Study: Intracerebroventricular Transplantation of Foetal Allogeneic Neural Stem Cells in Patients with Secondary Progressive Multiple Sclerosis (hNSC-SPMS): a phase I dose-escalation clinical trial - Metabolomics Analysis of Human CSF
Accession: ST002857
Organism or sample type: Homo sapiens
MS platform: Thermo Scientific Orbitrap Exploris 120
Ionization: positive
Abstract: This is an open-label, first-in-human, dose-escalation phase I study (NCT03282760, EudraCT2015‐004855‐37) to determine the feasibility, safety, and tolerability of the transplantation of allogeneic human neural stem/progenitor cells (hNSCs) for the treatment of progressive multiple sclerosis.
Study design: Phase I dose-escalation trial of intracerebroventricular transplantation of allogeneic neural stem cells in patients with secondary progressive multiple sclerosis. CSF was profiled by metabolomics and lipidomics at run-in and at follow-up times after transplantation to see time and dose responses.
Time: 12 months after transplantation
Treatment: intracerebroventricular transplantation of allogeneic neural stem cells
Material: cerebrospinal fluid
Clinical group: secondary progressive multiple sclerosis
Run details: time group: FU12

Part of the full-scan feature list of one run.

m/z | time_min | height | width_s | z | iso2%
785.166 | 3.61 | 1.0e5 | 2 | 1 | 23
789.172 | 3.61 | 4.8e4 | 3 | 1 | 43
948.198 | 3.61 | 7.1e4 | 7 | - | -
843.134 | 3.61 | 4.2e4 | 3 | - | -
945.200 | 3.62 | 1.7e5 | 7 | - | -
744.852 | 3.62 | 1.0e5 | 11 | - | -
499.905 | 3.62 | 7.6e4 | 11 | - | -
124.087 | 3.63 | 5.7e5 | 1 | - | -
83.060 | 3.63 | 4.6e5 | 1 | - | -
161.082 | 3.63 | 7.1e4 | 2 | - | -
271.227 | 3.63 | 5.0e4 | 6 | - | -
174.090 | 3.63 | 4.5e4 | 2 | - | -
108.068 | 3.63 | 4.4e4 | 2 | - | -
732.225 | 3.64 | 9.0e4 | 2 | - | -
949.197 | 3.64 | 5.0e4 | 6 | - | -
669.156 | 3.64 | 4.2e5 | 2 | 1 | 42
686.219 | 3.64 | 1.5e5 | 4 | 1 | 45
946.200 | 3.64 | 1.4e5 | 7 | 1 | -
691.175 | 3.64 | 1.2e5 | 5 | 1 | 46
777.136 | 3.64 | 1.0e5 | 2 | 1 | 50
955.301 | 3.64 | 4.3e4 | 6 | - | -
734.222 | 3.64 | 4.3e4 | 2 | - | -
731.130 | 3.64 | 4.0e4 | 2 | 1 | -
952.304 | 3.65 | 9.7e4 | 5 | 1 | -
427.221 | 3.65 | 4.1e4 | 20 | - | -
693.117 | 3.65 | 2.7e5 | 2 | 1 | 35
688.162 | 3.65 | 1.8e5 | 3 | 1 | 39
762.181 | 3.66 | 3.5e5 | 2 | 1 | 44
835.124 | 3.66 | 4.7e4 | 3 | 1 | -
124.087 | 3.67 | 3.7e5 | 1 | - | -
767.136 | 3.67 | 2.0e5 | 3 | 1 | 46
110.522 | 3.67 | 3.9e4 | 1 | - | -
950.286 | 3.67 | 1.1e5 | 2 | 1 | -
951.209 | 3.67 | 8.9e4 | 8 | 1 | 77
954.302 | 3.67 | 8.8e4 | 5 | - | -
84.044 | 3.67 | 4.0e4 | 2 | - | -
889.233 | 3.68 | 2.8e5 | 6 | - | -
746.154 | 3.68 | 8.8e4 | 2 | - | -
893.229 | 3.68 | 6.0e4 | 3 | - | -
745.154 | 3.68 | 9.5e4 | 3 | - | -
